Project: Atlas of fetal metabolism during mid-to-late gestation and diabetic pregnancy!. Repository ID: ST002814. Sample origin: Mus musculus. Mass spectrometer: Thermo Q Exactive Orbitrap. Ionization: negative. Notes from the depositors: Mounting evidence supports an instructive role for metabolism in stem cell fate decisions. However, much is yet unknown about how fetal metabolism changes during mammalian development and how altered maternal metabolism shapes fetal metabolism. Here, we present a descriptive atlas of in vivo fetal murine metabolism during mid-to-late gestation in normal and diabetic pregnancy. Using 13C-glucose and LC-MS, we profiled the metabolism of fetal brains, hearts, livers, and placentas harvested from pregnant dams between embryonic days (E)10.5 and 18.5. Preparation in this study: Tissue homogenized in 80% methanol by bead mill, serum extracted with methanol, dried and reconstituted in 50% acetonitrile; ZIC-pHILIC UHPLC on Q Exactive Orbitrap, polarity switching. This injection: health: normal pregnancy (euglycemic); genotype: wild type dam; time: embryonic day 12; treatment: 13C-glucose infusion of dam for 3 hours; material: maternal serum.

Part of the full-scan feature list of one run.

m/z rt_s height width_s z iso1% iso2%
182.9905 555 1.2e5 52 - - -
603.9626 555 8.3e4 16 - - -
295.0035 555 7.7e4 26 - - -
432.9749 555 7.5e4 32 - - -
291.0317 555 6.7e4 26 - - -
726.9391 555 5.1e4 22 - - -
316.9530 555 4.4e4 13 - - -
184.9887 555 3.7e4 25 - - -
91.0384 555 3.3e4 77 - - -
72.9915 555 3.2e4 41 - - -
389.1415 555 3.2e4 35 - - -
568.9707 555 3.1e4 13 - - -
392.1291 555 2.4e4 13 - - -
129.9986 555 2.0e4 32 - - -
553.0952 555 2.0e4 13 - - -
122.0312 555 1.5e4 25 - - -
509.0037 559 2.8e5 35 1 25 -
118.9499 559 1.2e5 42 - - -
236.9866 559 6.7e4 13 - - -
628.9637 559 6.6e4 22 - - -
291.2171 559 6.5e4 32 - - -
546.9622 559 4.1e4 35 - - -
238.9089 559 2.1e4 13 - - -
530.9860 562 1.2e5 19 1 25 -
136.9604 562 5.3e4 35 - - -
439.0940 562 4.5e4 13 - - -
448.9863 562 4.4e4 16 - - -
358.8851 562 2.4e4 16 - - -
156.0417 562 2.2e4 16 - - -
252.9229 562 2.0e4 16 - - -
307.1500 565 2.5e5 16 1 31 -
261.0717 565 2.3e5 16 - - -
335.0333 565 1.8e5 16 - - -
433.0092 565 1.8e5 19 1 22 -
346.9914 565 1.4e5 19 - - -
627.1102 565 1.3e5 16 - - -
182.9348 565 1.2e5 16 - - -
725.0874 565 1.0e5 13 1 50 37
161.0075 565 1.0e5 13 - - -
335.1560 565 9.8e4 16 - - -
